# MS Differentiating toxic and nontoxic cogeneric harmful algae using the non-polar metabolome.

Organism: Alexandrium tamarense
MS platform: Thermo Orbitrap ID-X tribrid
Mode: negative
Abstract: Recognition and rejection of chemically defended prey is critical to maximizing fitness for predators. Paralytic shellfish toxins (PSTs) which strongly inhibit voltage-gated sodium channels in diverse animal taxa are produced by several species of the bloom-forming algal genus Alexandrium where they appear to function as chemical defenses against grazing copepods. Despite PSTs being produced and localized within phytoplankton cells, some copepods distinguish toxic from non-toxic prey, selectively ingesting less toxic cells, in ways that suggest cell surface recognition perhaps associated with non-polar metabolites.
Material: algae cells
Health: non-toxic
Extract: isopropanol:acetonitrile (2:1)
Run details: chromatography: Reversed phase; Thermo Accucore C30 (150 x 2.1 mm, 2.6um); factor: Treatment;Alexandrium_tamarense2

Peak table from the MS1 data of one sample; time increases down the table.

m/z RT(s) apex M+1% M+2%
1106.789 414 1.5e5 98 -
1071.701 415 1.4e5 84 -
952.738 415 1.3e5 57 -
915.731 415 1.1e5 57 -
879.709 415 3.2e5 68 -
1210.857 415 3.0e5 70 37
1052.791 415 1.5e5 60 -
1417.933 415 1.4e5 118 -
1051.834 416 2.1e5 63 25
1012.761 416 1.4e5 53 -
728.641 416 1.2e5 57 -
869.559 416 1.1e5 77 -
168.836 416 1.0e5 - -
894.370 416 6.3e5 47 12
1236.873 416 4.9e5 74 32
1031.745 416 3.0e5 57 -
1691.425 416 1.8e5 163 -
959.699 416 1.6e5 67 -
859.751 416 1.5e5 61 -
697.579 416 1.1e5 - -
1222.909 417 2.8e5 87 42
1073.836 417 2.1e5 66 29
927.694 417 1.8e5 60 -
885.767 417 1.5e5 60 -
985.714 417 1.4e5 - -
953.710 418 2.9e5 66 -
1054.806 418 1.4e5 - -
952.707 419 1.2e5 - -
248.961 419 1.3e5 - -
986.718 419 1.1e5 - -
956.742 419 1.1e5 - -
940.738 419 1.1e5 63 -
1003.746 420 2.2e5 48 -
1262.940 420 1.6e5 82 -
979.725 420 1.5e5 - -
1014.775 420 1.5e5 71 -
752.641 420 1.3e5 45 -
825.625 420 1.0e5 55 -
1040.791 421 6.1e5 73 28
1537.901 421 4.5e5 93 54
944.736 421 3.0e5 64 27
1765.443 421 2.0e5 164 -
768.446 421 1.3e5 65 -
889.714 421 1.2e5 61 -
1036.783 421 1.0e5 87 -
993.762 421 3.0e5 49 19
967.746 421 1.3e5 62 -
980.729 421 1.1e5 - -
1121.750 422 4.4e5 69 35
919.667 422 1.0e5 57 -
945.683 422 4.2e5 61 25
1185.783 422 3.8e5 71 30
1094.838 422 2.9e5 71 24
748.403 422 1.8e5 - -
831.709 423 1.5e5 63 -
975.751 424 2.9e5 65 19
1105.793 424 2.9e5 62 -
949.736 424 2.0e5 42 23
1147.765 424 1.8e5 78 -
924.730 424 1.6e5 64 -
1028.791 424 4.6e5 65 23
1231.840 424 3.1e5 77 36
1273.812 424 1.7e5 61 37
1131.776 424 1.4e5 85 -
1840.463 425 2.2e5 125 -
1839.461 425 1.2e5 - -
1111.767 425 2.3e5 72 37
759.760 425 1.1e5 57 -
1259.851 426 1.6e5 64 -
959.754 426 1.2e5 - -
1137.784 426 1.0e5 71 -
1034.789 426 6.2e5 65 27
1009.712 426 2.2e5 65 -
983.697 426 1.5e5 53 -
1057.760 426 1.3e5 44 -
1109.857 426 1.1e5 - -
931.725 427 1.6e5 50 -
933.756 428 4.5e5 66 19
609.593 428 2.9e5 48 -
926.746 428 2.4e5 54 -
712.578 428 1.5e5 - -
1914.480 429 2.5e5 82 94
1060.804 429 1.7e5 70 28
887.783 429 1.6e5 77 -
881.724 429 1.4e5 54 -
1913.479 429 1.3e5 - -
1107.788 429 1.3e5 75 -
1148.810 429 1.8e5 62 -
957.725 429 1.3e5 50 -
1060.768 430 2.3e5 63 23
913.798 430 1.3e5 55 -
1037.780 430 1.1e5 61 -
956.728 430 1.3e5 - -
944.735 430 1.2e5 56 -
1162.825 430 1.1e5 77 -
1565.931 431 3.3e5 104 66
955.725 432 2.0e5 - -
1007.756 432 1.1e5 64 -
981.741 433 4.8e5 66 -
158.975 434 3.4e5 - -
922.402 434 3.3e5 52 -
1108.853 434 2.1e5 86 31
1041.720 434 1.0e5 87 -
257.052 434 1.0e5 - -
1051.796 434 1.2e5 55 -
1465.900 435 1.7e5 101 53
928.762 435 1.6e5 60 -
1624.151 436 5.0e5 94 47
1092.848 436 1.2e5 - -
1056.822 437 1.8e5 62 33
1082.838 437 3.1e5 82 31
1113.783 438 2.3e5 81 28
978.777 438 1.4e5 81 -
1139.799 439 1.0e5 70 -
807.630 439 1.0e5 50 -
1371.056 440 1.1e5 88 52
878.746 441 1.9e5 51 -
1062.820 441 1.9e5 68 31
1097.857 442 1.9e5 29 -
248.961 443 4.1e5 - -
859.667 444 1.1e5 - -
1011.773 444 1.7e5 53 -
873.683 445 1.6e5 68 -
1523.055 445 1.2e5 104 52
1485.975 445 1.2e5 93 46
1493.932 446 1.2e5 65 -
231.932 447 1.4e5 - -
1108.854 447 1.9e5 72 32
1569.980 448 1.1e5 81 49
1411.959 450 4.0e5 91 40
1453.932 450 2.3e5 105 52
1588.085 450 1.6e5 112 66
904.762 450 1.3e5 70 -
1635.167 450 1.2e5 115 68
880.740 451 4.2e5 57 18
1488.054 452 2.3e5 83 47
158.975 452 1.3e5 - -
950.433 452 1.1e5 53 -
1514.069 454 2.0e5 90 44
1477.145 457 2.1e5 99 42
1564.085 457 1.1e5 81 44
906.777 457 1.6e5 73 -
1503.161 457 1.1e5 100 48
1435.992 459 2.6e5 101 58
1540.084 460 1.5e5 110 49
1502.069 460 1.4e5 96 53
1528.085 461 1.3e5 70 40
1019.845 462 3.8e5 80 27
1616.116 462 2.0e5 127 52
1481.963 462 1.5e5 93 -
1439.991 463 2.4e5 121 54
945.720 464 1.1e5 60 -
995.735 466 1.8e5 75 32
1516.086 468 6.6e5 91 47
1542.101 470 1.2e5 100 56
921.719 474 1.2e5 76 -
1530.100 475 1.3e5 97 58
1519.192 476 1.2e5 105 65
947.735 478 1.0e5 59 -
1363.992 480 1.3e5 95 -
1644.170 482 1.9e5 105 67
1544.116 483 1.4e5 93 62
174.956 485 1.1e5 - -
384.935 492 1.2e5 - -
844.595 493 1.5e5 - -
303.057 496 1.2e5 - -
345.104 497 3.2e5 11 -
257.052 497 3.0e5 - -
949.751 497 2.3e5 55 25
180.973 497 3.3e5 - -
479.091 497 1.4e5 - -
437.043 497 1.1e5 - -
405.071 498 1.1e5 - -
1333.068 501 1.2e5 97 59
1359.084 502 1.5e5 77 40
158.975 503 1.3e5 - -
351.008 503 1.0e5 - -
452.923 504 1.9e5 - -
501.036 506 1.2e5 - -
1373.099 507 1.2e5 73 48
419.032 508 1.2e5 - -
520.911 517 1.1e5 - -
316.948 527 3.9e5 - -
452.923 528 3.1e5 - -
520.911 528 1.5e5 - -
1337.869 533 1.3e5 108 -
257.052 534 1.7e5 - -
985.808 537 1.1e5 89 -
1003.849 541 1.1e5 59 -
452.923 542 3.7e5 - -
1665.958 542 2.0e5 - -
158.975 542 1.3e5 - -
588.897 543 1.1e5 - -
384.935 543 3.7e5 - -
341.145 544 1.2e5 - -
455.014 551 1.6e5 - -
588.897 551 1.2e5 - -
520.911 552 2.2e5 - -
351.008 558 1.0e5 - -
433.012 580 1.2e5 - -
551.037 580 1.4e5 - -
451.039 580 1.2e5 - -
579.027 581 1.2e5 - -
268.986 581 1.1e5 - -
551.037 587 1.1e5 - -
633.036 588 1.1e5 - -
387.026 589 1.3e5 - -
551.037 591 1.4e5 - -
451.002 591 1.0e5 - -
259.002 592 1.6e5 - -
355.019 592 1.5e5 - -
218.989 592 1.0e5 - -
241.011 592 1.0e5 - -
469.030 593 1.6e5 - -
358.994 593 1.3e5 - -
601.029 593 1.1e5 - -
405.017 594 1.8e5 - -
276.992 594 1.1e5 - -
483.009 594 1.1e5 - -
226.995 594 1.0e5 - -
593.082 595 1.8e5 - -
423.007 595 1.7e5 - -
519.027 595 1.3e5 - -
401.005 595 1.0e5 - -
465.018 597 1.2e5 - -
341.004 599 1.8e5 - -
547.022 599 1.0e5 - -
308.998 600 1.4e5 - -
487.020 600 1.7e5 - -
505.011 600 1.4e5 - -
565.011 600 1.0e5 - -
401.005 601 1.0e5 - -
437.023 601 1.8e5 - -
291.008 601 1.5e5 - -
473.005 602 1.2e5 - -
273.017 602 1.3e5 - -
332.998 602 1.2e5 - -
373.010 603 2.1e5 - -
250.995 605 1.1e5 - -
351.008 605 1.0e5 - -
226.995 605 1.1e5 - -
391.001 606 1.6e5 - -
537.018 606 1.2e5 - -
315.007 606 1.1e5 - -
204.989 607 1.3e5 - -
242.987 608 1.1e5 - -
583.038 610 1.1e5 - -
569.022 611 1.2e5 - -
440.998 612 1.1e5 - -
368.999 613 1.0e5 - -
192.989 615 1.4e5 - -
467.014 615 1.0e5 - -
435.007 617 1.0e5 - -
1466.973 649 1.1e5 - -
512.879 657 1.1e5 - -
1765.951 659 1.4e5 - -
442.894 664 2.8e5 - -
659.071 667 1.0e5 - -
306.919 671 1.5e5 - -
840.790 672 1.1e5 - -
300.992 673 1.2e5 - -
646.856 678 3.4e5 - -
510.882 681 3.3e5 - -
568.839 682 1.3e5 - -
704.815 684 1.2e5 - -
648.853 687 1.1e5 - -
374.906 688 2.2e5 - -
782.831 689 2.9e5 - -
578.868 694 3.2e5 - -
714.844 694 3.2e5 19 -
772.802 694 1.1e5 - -
636.827 694 1.4e5 - -
580.865 696 1.1e5 - -
716.841 700 1.3e5 - -
850.819 702 2.4e5 - -
986.794 702 1.7e5 - -
918.806 702 1.9e5 - -
437.023 704 1.9e5 - -
323.013 704 1.9e5 - -
337.029 704 1.4e5 - -
351.008 704 1.1e5 - -
1064.810 704 2.6e5 26 -
826.854 704 2.5e5 - -
345.104 704 1.6e5 - -
387.026 704 1.4e5 - -
719.858 704 1.1e5 - -
753.852 704 1.1e5 - -
1132.798 705 2.0e5 - -
1200.785 705 1.7e5 - -
844.595 705 1.4e5 - -
928.835 705 6.6e5 15 -
996.823 705 4.3e5 24 -
405.017 705 1.8e5 - -
341.004 705 1.7e5 - -
962.829 705 1.5e5 - -
244.986 705 1.1e5 - -
180.973 706 2.9e5 - -
758.866 706 2.6e5 - -
690.879 706 2.3e5 - -
894.841 706 1.8e5 - -
589.901 706 1.6e5 - -
1030.816 706 1.3e5 - -
1098.804 706 1.2e5 - -
159.975 710 1.0e5 - -
594.854 710 1.1e5 - -
526.868 710 1.1e5 - -
390.892 710 1.0e5 - -
844.595 712 3.6e5 49 11
765.483 712 1.8e5 44 -
793.514 712 1.3e5 - -
813.480 712 1.2e5 55 -
235.926 712 1.1e5 - -
